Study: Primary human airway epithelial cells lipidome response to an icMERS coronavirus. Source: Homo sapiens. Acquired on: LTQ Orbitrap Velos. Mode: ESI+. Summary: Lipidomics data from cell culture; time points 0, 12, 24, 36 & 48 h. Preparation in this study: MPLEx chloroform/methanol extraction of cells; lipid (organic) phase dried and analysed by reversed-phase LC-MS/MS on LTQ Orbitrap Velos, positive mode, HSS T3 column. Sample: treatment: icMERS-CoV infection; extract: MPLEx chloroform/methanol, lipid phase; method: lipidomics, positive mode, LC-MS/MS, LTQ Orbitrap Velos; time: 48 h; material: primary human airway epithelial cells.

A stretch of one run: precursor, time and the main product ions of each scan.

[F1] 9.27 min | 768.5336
[751.3386] 1000, [752.3895] 344, [459.3368] 314, [692.5614] 294, [300.3309] 286
[750.0054] 277, [737.3942] 243, [486.8271] 234, [208.0911] 229, [434.4857] 206
[714.4484] 204, [391.3489] 201, [670.5819] 172, [706.5018] 171, [695.6039] 162
[508.3112] 156, [724.2426] 156, [310.2414] 153, [633.3909] 152, [733.6891] 150
[347.3387] 139, [431.3300] 136, [521.3444] 134, [680.6217] 127, [223.8978] 115
[538.3373] 111, [500.3587] 103, [674.5273] 91

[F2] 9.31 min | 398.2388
[380.2604] 1000, [381.2357] 260, [339.2003] 60, [379.2816] 52, [366.2082] 51
[338.2921] 47, [362.4497] 39, [335.2693] 36, [363.3311] 33, [262.0572] 31
[352.3209] 28, [336.2070] 26, [353.2592] 25, [279.1730] 24, [278.2097] 24
[297.1939] 24, [277.1620] 23, [260.0234] 21

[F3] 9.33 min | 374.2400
[356.3089] 1000, [358.1023] 994, [357.1829] 827, [318.2804] 164, [290.2897] 140
[328.2859] 124, [339.2491] 110, [329.2097] 99, [338.0836] 99, [316.3277] 88
[300.1631] 71, [311.2056] 64, [359.0986] 63, [346.2934] 57, [289.2232] 47
[255.2476] 47, [314.1415] 45, [340.1208] 43, [341.2293] 43, [254.1508] 42
[321.2579] 41, [209.1679] 40, [283.0896] 40, [288.2871] 38, [113.1164] 38
[315.2416] 36, [297.2427] 36, [236.2029] 35

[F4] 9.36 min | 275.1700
[257.1369] 1000, [247.2077] 325, [219.1246] 319, [229.2154] 199, [258.1354] 188
[149.0831] 154, [233.1731] 143, [153.1326] 141, [231.2342] 139, [215.2389] 135
[239.1505] 86, [191.1874] 68, [147.1443] 61, [205.1714] 60, [217.1819] 54
[135.0466] 50, [171.1882] 47, [187.1661] 45, [175.1815] 43, [218.2079] 41
[201.2024] 38, [197.1268] 38, [105.1156] 29, [245.2014] 27, [157.0082] 26
[173.1570] 26, [91.1113] 24, [202.1568] 24

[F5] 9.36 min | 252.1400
[252.1368] 1000, [220.1107] 551, [117.0692] 278, [105.0330] 45, [206.1038] 30
[131.0845] 22, [91.0536] 20, [132.0875] 15, [120.0801] 15, [234.0983] 15
[234.1252] 14, [106.0361] 13

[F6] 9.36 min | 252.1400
[234.1385] 1000, [220.1501] 506, [225.2568] 175, [235.0629] 167, [206.2556] 138
[146.0688] 136, [145.1214] 113, [224.1848] 85, [233.2112] 83, [193.1278] 80
[133.1296] 67, [236.0508] 59, [205.2103] 48, [123.1635] 45, [129.1255] 41
[215.2043] 40, [169.1062] 36, [176.0760] 35, [208.1127] 34, [119.1102] 32
[192.0902] 30, [151.9975] 29, [173.1594] 28, [151.0320] 27, [196.2057] 25
[132.0036] 24, [180.1420] 24, [121.1161] 23

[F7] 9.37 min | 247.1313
[177.0535] 1000, [247.1338] 699, [201.1261] 600, [191.0691] 425, [219.1366] 203
[149.0587] 146, [173.0950] 138, [229.1208] 135, [177.0894] 109, [191.1056] 91
[229.1573] 79, [203.1417] 65, [149.0951] 62, [175.1108] 48, [105.0330] 41
[135.0796] 39, [169.1001] 35, [189.1261] 34, [91.0538] 32, [117.0692] 28
[205.1212] 27, [125.0590] 25, [187.1103] 24, [161.0950] 24, [205.0852] 23
[143.0846] 22

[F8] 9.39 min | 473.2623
[372.2197] 1000, [332.1881] 355, [302.1720] 329, [291.0934] 200, [123.1145] 194
[295.6742] 186, [371.2229] 179, [368.8723] 178, [142.1192] 177, [234.9344] 169
[396.6765] 164

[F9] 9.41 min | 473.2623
[455.2404] 1000, [473.2606] 854, [372.2363] 751, [456.2455] 488, [415.3088] 343
[454.3069] 337, [413.2266] 268, [417.4056] 238, [437.2979] 211, [429.2770] 209
[371.2738] 197, [441.2790] 172, [400.3288] 148, [385.1790] 146, [401.3488] 144
[397.2224] 112, [411.4024] 111, [439.3009] 97, [425.4077] 87, [427.3127] 80
[373.3385] 79, [325.3115] 78, [341.1407] 78, [430.3640] 76, [333.2194] 70
[408.9299] 70, [332.2019] 66, [311.0935] 60

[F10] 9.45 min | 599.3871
[298.1578] 1000, [385.2799] 888, [467.3700] 748, [216.0634] 578, [416.2336] 516
[302.1791] 226, [581.4200] 162, [538.4619] 81, [184.2114] 74, [166.1577] 48
[345.2705] 45, [555.5402] 44, [541.4526] 43, [424.4138] 41, [539.3449] 38
[406.3592] 31, [543.3703] 30, [582.3724] 29, [202.1076] 27, [523.4119] 26
[468.5028] 26, [417.0732] 24, [159.0084] 24, [499.4121] 24, [255.1917] 23
[411.4143] 22, [386.4603] 21, [580.7552] 21

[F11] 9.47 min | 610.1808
[355.0675] 1000, [285.0078] 264, [221.0827] 250, [299.0598] 202, [149.0439] 172
[239.0933] 164, [281.0492] 125, [400.9822] 117, [415.0340] 107, [418.9923] 77
[167.0545] 56, [344.9737] 43, [266.9969] 37, [225.0412] 24, [373.0782] 21
[489.0515] 21

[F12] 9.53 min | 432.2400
[415.2743] 1000, [387.2509] 902, [414.2630] 497, [321.0093] 332, [322.9795] 204
[344.1172] 163, [369.2775] 124, [397.3756] 121, [374.3604] 120, [343.1646] 82
[267.1445] 78, [318.8499] 75, [342.1515] 59, [211.0847] 52, [319.9861] 51
[372.2361] 45, [400.2568] 45, [312.2467] 36, [209.1006] 36, [281.1319] 34
[330.3978] 33, [292.3330] 33, [386.4618] 33, [396.2654] 32, [251.2167] 30
[347.2892] 29, [321.9597] 29, [415.8986] 28

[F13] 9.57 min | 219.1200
[201.0584] 1000, [91.0403] 901, [149.0506] 287, [191.1581] 230, [141.0576] 218
[175.0520] 200, [173.1607] 176, [135.0659] 147, [163.1992] 140, [161.1155] 117
[158.9844] 116, [177.1732] 110, [178.0196] 66, [151.1223] 62, [97.1286] 60
[202.0271] 58, [125.1423] 50, [145.0695] 50, [192.2283] 42, [131.0865] 42
[119.0858] 38, [137.1319] 37, [183.0471] 37, [189.1065] 36, [123.0210] 35
[157.0867] 35, [200.2325] 32, [117.1360] 31

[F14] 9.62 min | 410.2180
[392.2122] 1000, [393.1812] 663, [391.3184] 312, [327.1255] 298, [336.2299] 268
[309.1059] 196, [349.1125] 145, [350.2751] 106, [378.2827] 93, [351.2317] 91
[156.1033] 87, [352.2282] 85, [376.3346] 83, [308.1323] 72, [254.2424] 71
[373.4209] 65, [326.1566] 61, [377.3533] 59, [321.2006] 58, [374.3878] 53
[105.0798] 52, [366.2189] 50

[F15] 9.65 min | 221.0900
[203.0932] 1000, [193.0787] 573, [143.0217] 193, [117.1352] 135, [179.1817] 123
[175.1381] 122, [99.0648] 117, [163.0912] 112, [165.1403] 104, [105.0202] 91
[177.2274] 86, [149.1197] 74, [135.0247] 67, [151.1266] 59, [137.0499] 48
[204.1211] 46, [150.1772] 45, [101.0738] 39, [147.1194] 36, [139.0827] 30
[109.0805] 30, [123.1095] 28, [125.1100] 28, [187.9524] 27, [119.0899] 22
[121.0537] 21, [180.1146] 21, [111.0182] 21

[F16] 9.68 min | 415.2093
[119.0740] 1000, [120.0685] 458, [296.1392] 253, [295.1499] 176, [399.2374] 152
[398.2941] 127, [127.0721] 84, [278.1119] 65, [397.4454] 65, [133.0434] 51
[381.2764] 47, [280.2708] 44, [332.2953] 39, [384.2785] 36, [279.1824] 35
[383.2865] 32, [128.0375] 32, [277.1422] 31, [371.2498] 30, [368.1893] 29
[134.0722] 28, [248.1529] 26, [91.0967] 25, [247.1925] 25, [356.3443] 23
[353.2733] 23, [352.1700] 22

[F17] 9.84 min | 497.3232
[410.2814] 1000, [479.3148] 662, [437.1863] 280, [419.2742] 239, [439.3233] 230
[478.7071] 189, [480.3031] 121, [465.2701] 115, [401.1687] 86, [423.4426] 84
[461.3251] 79, [467.2825] 78, [393.3977] 68, [421.3358] 67, [376.3195] 67
[409.3546] 64, [453.2852] 59, [490.7357] 58, [377.3129] 56, [309.2613] 52
[293.3289] 44, [441.3423] 43, [341.2180] 43, [488.2027] 41, [469.3268] 40
[411.0517] 36, [438.2505] 31, [407.3295] 30

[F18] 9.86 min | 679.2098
[661.4752] 1000, [567.4117] 733, [540.4818] 499, [660.6270] 466, [619.4465] 329
[549.4294] 189, [662.4673] 170, [621.3715] 154, [635.3528] 152, [184.1160] 135
[617.8214] 125, [581.4294] 117, [633.2967] 105, [644.4285] 104, [349.2530] 104
[538.4357] 101, [618.7483] 95, [400.4197] 95, [591.0594] 91, [547.4963] 87
[539.6055] 86, [479.3928] 86, [624.3194] 84, [605.4765] 84, [507.5216] 78
[649.3400] 77, [651.6933] 77, [543.4567] 77

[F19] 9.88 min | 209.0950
[131.0633] 1000, [191.1219] 521, [181.1401] 134, [105.0790] 80, [103.0943] 38
[153.0883] 37, [132.0919] 29, [149.1138] 27, [167.0273] 22

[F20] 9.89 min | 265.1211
[247.1567] 1000, [105.0378] 528, [161.0623] 520, [223.0219] 513, [147.0250] 361
[143.0741] 213, [145.0800] 209, [159.1226] 194, [169.0908] 89, [219.1242] 81
[229.1935] 74, [205.1847] 70, [237.2298] 67, [189.1665] 51, [166.9644] 45
[119.0484] 45, [187.1637] 44, [149.0848] 40, [207.2114] 39, [109.1407] 37
[151.0636] 35, [123.0924] 34, [141.1674] 31, [221.2002] 31, [137.0473] 27
[121.0970] 25, [233.1553] 25, [191.1554] 24

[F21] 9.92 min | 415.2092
[119.0508] 1000, [295.1139] 276, [279.0893] 229, [397.2463] 87, [351.1499] 67
[277.1062] 64, [247.1694] 62, [126.9869] 62, [133.0705] 55, [293.1480] 41
[383.1893] 31, [299.2469] 28, [91.0817] 27, [156.0388] 23, [117.0087] 23
[261.1687] 20

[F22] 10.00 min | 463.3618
[376.2571] 1000, [407.1031] 128, [446.1746] 109, [463.3597] 72, [201.0684] 55
[294.7123] 51, [309.8481] 49, [298.3304] 49, [350.0414] 48, [118.0492] 46
[278.9383] 45, [162.9203] 44, [241.0720] 42

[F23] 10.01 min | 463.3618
[376.2654] 1000, [446.2655] 378, [407.2195] 116, [445.2441] 90

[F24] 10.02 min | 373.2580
[357.1101] 1000, [355.2332] 826, [317.2188] 314, [356.2019] 271, [337.2382] 57
[327.2442] 47, [253.1739] 46, [357.9425] 46, [251.1216] 45, [313.0738] 35
[345.2256] 33, [341.2843] 30, [315.2682] 30, [289.2743] 29, [271.2751] 28
[316.3034] 24, [263.2263] 24, [329.2805] 22, [326.3342] 22

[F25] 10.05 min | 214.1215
[158.0257] 1000, [196.1750] 539, [197.1778] 318, [178.2178] 150, [179.1213] 99
[186.1891] 97, [168.1890] 72, [114.0865] 59, [156.1503] 56, [117.0644] 56
[154.1177] 49, [197.8647] 41, [179.9610] 36, [125.0609] 31, [181.0638] 31
[139.0009] 31, [101.8606] 30, [116.0755] 29, [134.1475] 26, [142.0367] 25
[141.1241] 23, [130.0253] 21, [136.9462] 21

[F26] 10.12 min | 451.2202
[433.2919] 1000, [395.1984] 421, [391.2982] 306, [376.2827] 292, [387.2110] 221
[378.2887] 213, [434.2610] 202, [393.2117] 144, [377.3646] 140, [405.2685] 89
[415.2061] 85, [363.2154] 76, [406.2773] 75, [333.2501] 74, [388.2657] 74
[319.2270] 70, [416.2847] 69, [392.3256] 65, [407.3477] 58, [337.1328] 55
[293.2073] 55, [309.2862] 52, [279.3460] 47, [435.0209] 46, [311.2874] 45
[421.3308] 44, [349.2400] 43, [351.3053] 43

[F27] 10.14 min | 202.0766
[142.0630] 1000, [141.1283] 951, [185.1650] 654, [143.0299] 276, [145.1324] 203
[173.1979] 186, [161.0264] 180, [146.1919] 122, [160.1914] 114, [174.0428] 106
[156.9697] 101, [81.0269] 70, [156.1906] 46, [125.9437] 46, [113.1130] 38
[132.0945] 37, [70.0679] 34, [99.0656] 31, [124.9921] 27, [170.0911] 20

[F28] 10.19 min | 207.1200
[129.0404] 1000, [91.0630] 317, [189.2157] 252, [165.0444] 79, [163.1494] 70
[179.1028] 66, [149.1802] 58, [161.1143] 47, [151.1649] 43, [123.0775] 41
[115.1228] 24, [135.0108] 21

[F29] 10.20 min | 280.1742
[105.0328] 1000, [202.1217] 916, [248.1057] 830, [149.0584] 500, [146.0962] 465
[131.0850] 393, [262.1503] 378, [171.0088] 365, [125.0136] 340, [232.1510] 317
[99.0859] 291

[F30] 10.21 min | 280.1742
[145.0130] 1000, [263.1607] 721, [262.1963] 342, [89.0274] 320, [150.9645] 274
[207.1018] 178, [234.2127] 30

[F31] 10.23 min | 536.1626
[299.0599] 1000, [281.0494] 621, [149.0440] 518, [415.0339] 485, [344.9740] 188
[359.0261] 156, [167.0544] 150, [223.0621] 116, [221.0829] 107, [341.0158] 79
[239.0932] 64, [326.9635] 52, [225.0410] 35, [147.0648] 31, [503.1051] 29
[519.1255] 25, [355.0672] 22

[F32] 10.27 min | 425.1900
[407.2447] 1000, [313.0254] 898, [365.2599] 268, [369.2198] 216, [379.2531] 204
[406.3386] 180, [408.2587] 155, [389.2892] 151, [295.1177] 149, [305.1787] 96
[261.2019] 84, [367.1537] 84, [294.1584] 78, [393.2816] 76, [313.9931] 73
[351.1743] 72, [296.1581] 72, [390.2085] 66, [381.3624] 59, [337.3500] 58
[293.1617] 50, [362.2488] 47, [311.2057] 47, [303.1767] 46, [327.2766] 45
[378.2019] 45, [309.2726] 44, [253.2497] 43

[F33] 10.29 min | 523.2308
[465.2786] 1000, [505.3203] 903, [463.2800] 372, [504.6710] 299, [425.1984] 178
[506.3326] 156, [449.3958] 103, [435.4088] 92, [421.3300] 87, [401.2895] 81
[464.3159] 77, [407.3814] 68, [393.2552] 63, [436.3810] 60, [419.3175] 59
[351.3041] 58, [487.3911] 54, [479.3746] 52, [493.2784] 48, [405.3432] 48
[481.2617] 45, [349.4216] 45, [307.2195] 44, [447.3217] 43, [365.3103] 41
[477.3943] 39, [491.4483] 38, [413.4158] 38

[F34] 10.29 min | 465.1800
[433.1514] 1000, [331.1287] 688, [387.1909] 682, [465.1783] 312, [377.0892] 284
[409.1151] 169, [369.1808] 132, [447.1669] 43, [321.0269] 32, [313.1193] 29

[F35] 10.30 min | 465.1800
[433.1749] 1000, [387.1814] 677, [409.1422] 311, [377.1966] 56, [331.1525] 46
[447.4825] 42, [448.2488] 21

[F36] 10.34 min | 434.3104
[376.2568] 1000, [416.2883] 899, [350.2415] 878, [398.3098] 463, [381.3123] 443
[434.3082] 262, [416.3582] 241, [97.0643] 235, [352.1446] 216, [378.0938] 187
[220.1084] 170, [117.0091] 153, [106.8960] 142, [215.1479] 141, [98.9832] 131
[106.8555] 109, [335.1293] 101, [92.9759] 89

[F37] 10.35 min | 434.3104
[416.3629] 1000, [398.4003] 383, [381.3672] 230, [376.3567] 191, [417.3331] 85
[378.2241] 64, [380.3999] 63, [363.4371] 59, [399.4558] 49, [377.3431] 41
[333.3403] 27, [374.3133] 26, [323.0920] 25, [322.1058] 22, [371.2563] 22

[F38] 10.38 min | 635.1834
[617.3563] 1000, [591.1573] 475, [577.4720] 396, [575.6145] 273, [618.4662] 226
[522.5334] 171, [523.5638] 167, [369.3328] 165, [633.1370] 159, [563.3973] 154
[592.2855] 146, [610.1079] 122, [267.1873] 117, [593.1688] 109, [574.8705] 101
[505.3923] 98, [493.3304] 96, [429.3838] 92, [450.3400] 84, [600.4819] 79
[213.2549] 79, [255.1431] 78, [376.2534] 78, [485.3490] 77, [527.3955] 76
[599.6539] 76, [347.1707] 75, [502.3627] 75

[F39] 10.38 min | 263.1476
[105.0329] 1000, [217.1208] 319, [189.1261] 232, [141.0900] 172, [132.1373] 142
[207.1002] 86, [245.1133] 58, [149.0588] 52, [163.1106] 48, [135.0795] 43
[175.1107] 42, [179.0688] 39, [235.1301] 34, [245.1533] 34, [161.0585] 32
[217.1595] 31, [143.0839] 25, [91.0535] 25, [177.0905] 21, [245.1884] 20

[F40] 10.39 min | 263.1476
[132.1042] 1000, [245.1781] 912, [217.1223] 900, [141.0533] 630, [207.1880] 375
[105.0366] 366, [161.1432] 168, [163.2003] 139, [205.1503] 96, [191.2166] 89
[221.2309] 85, [189.1916] 84, [235.1765] 83, [175.1730] 79, [177.1726] 78
[149.1920] 76, [203.1863] 69, [227.2189] 57, [193.2040] 57, [246.0440] 56
[125.1595] 55, [132.9266] 47, [165.1995] 42, [179.1499] 41, [85.0809] 39
[135.1600] 38, [113.1436] 36, [217.9827] 34

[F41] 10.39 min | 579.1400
[149.0226] 1000, [579.1381] 878, [193.0486] 633, [150.0259] 385, [194.0519] 324
[534.1092] 175, [386.0934] 82, [535.1113] 42, [385.0902] 42, [195.0536] 33
[151.0272] 27, [412.1088] 27, [175.0379] 21

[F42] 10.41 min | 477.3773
[102.1100] 1000, [376.3242] 235, [459.3368] 205, [460.3049] 165, [439.4836] 86
[390.3621] 79, [377.3179] 58, [419.3334] 49, [441.4784] 44, [442.3141] 33
[445.4125] 30, [417.3204] 30, [458.4134] 23, [403.3260] 20

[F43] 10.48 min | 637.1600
[577.1296] 1000, [193.0484] 345, [149.0222] 277, [113.0590] 221, [593.0505] 73
[533.1098] 63, [413.0037] 60, [628.8666] 59, [162.0504] 55, [516.7783] 55
[161.0708] 53, [374.0265] 51, [231.2930] 50, [154.8633] 49, [106.0637] 49
[589.9323] 48, [95.0790] 46, [158.1270] 44

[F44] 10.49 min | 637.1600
[577.2315] 1000, [594.2488] 232, [619.5367] 149, [578.2106] 123, [579.3808] 60
[620.5619] 48, [593.3609] 42, [628.2766] 32, [499.5244] 25

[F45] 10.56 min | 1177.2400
[1159.6975] 1000, [1091.4640] 669, [1130.0632] 627, [792.5444] 486, [1129.3794] 425
[405.2361] 386, [574.5123] 359, [766.7793] 316, [601.5168] 231, [905.5521] 167
[1089.5493] 166, [1101.0654] 153, [464.5693] 145, [1071.1287] 122

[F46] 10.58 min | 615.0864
[557.4759] 1000, [502.5705] 598, [475.4382] 419, [359.1744] 343, [597.4832] 337
[503.5754] 331, [358.1203] 293, [476.5613] 277, [487.4885] 275, [596.4412] 273
[571.1833] 272, [360.1171] 237, [240.1096] 227, [357.1778] 200, [501.5163] 180
[579.3864] 156, [474.7437] 152, [376.2657] 133, [356.2258] 123, [555.3299] 117
[539.4917] 112, [598.6527] 107, [269.1674] 89, [558.2337] 88, [585.4765] 87
[556.4164] 85, [467.4662] 85, [527.4664] 82

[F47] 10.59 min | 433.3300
[415.3630] 1000, [397.3498] 842, [379.3489] 136, [377.1322] 95, [321.0643] 64
[388.2383] 53, [416.2573] 46, [269.1650] 26, [322.9866] 21

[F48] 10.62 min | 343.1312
[223.1013] 1000, [105.0387] 459, [240.2592] 409, [221.0947] 239, [325.1964] 98
[241.0797] 22

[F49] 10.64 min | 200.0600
[158.0918] 1000, [182.0406] 448, [139.1066] 438, [140.0620] 242, [181.1795] 187
[159.0352] 177, [153.1498] 99, [183.2128] 85, [163.1958] 77, [177.1689] 51
[172.1308] 43, [197.1361] 35, [142.1236] 27, [141.0626] 26, [155.1191] 22

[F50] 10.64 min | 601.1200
[601.1190] 1000, [216.1219] 114, [575.0821] 56, [500.3006] 53, [217.1243] 50
[484.2108] 47, [184.1670] 46, [242.9741] 37, [132.9346] 36, [406.8483] 33
[423.8907] 32, [194.1378] 31, [226.0970] 31, [537.7598] 31, [421.9690] 29

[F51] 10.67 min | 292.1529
[121.0557] 1000, [274.2111] 885, [105.0538] 514, [275.1750] 421, [236.2261] 149
[246.2068] 126, [234.1610] 101, [119.0483] 88, [232.2316] 82, [235.2516] 76
[149.1498] 73, [124.1223] 70, [107.1291] 68, [222.2536] 65, [209.1106] 61
[208.2051] 56, [115.1435] 54, [182.9971] 51, [220.0348] 48, [248.2519] 48
[218.2450] 46, [137.1022] 46, [273.2580] 46, [131.1030] 45, [260.2563] 44
[164.1988] 44, [192.2107] 36, [136.0591] 35
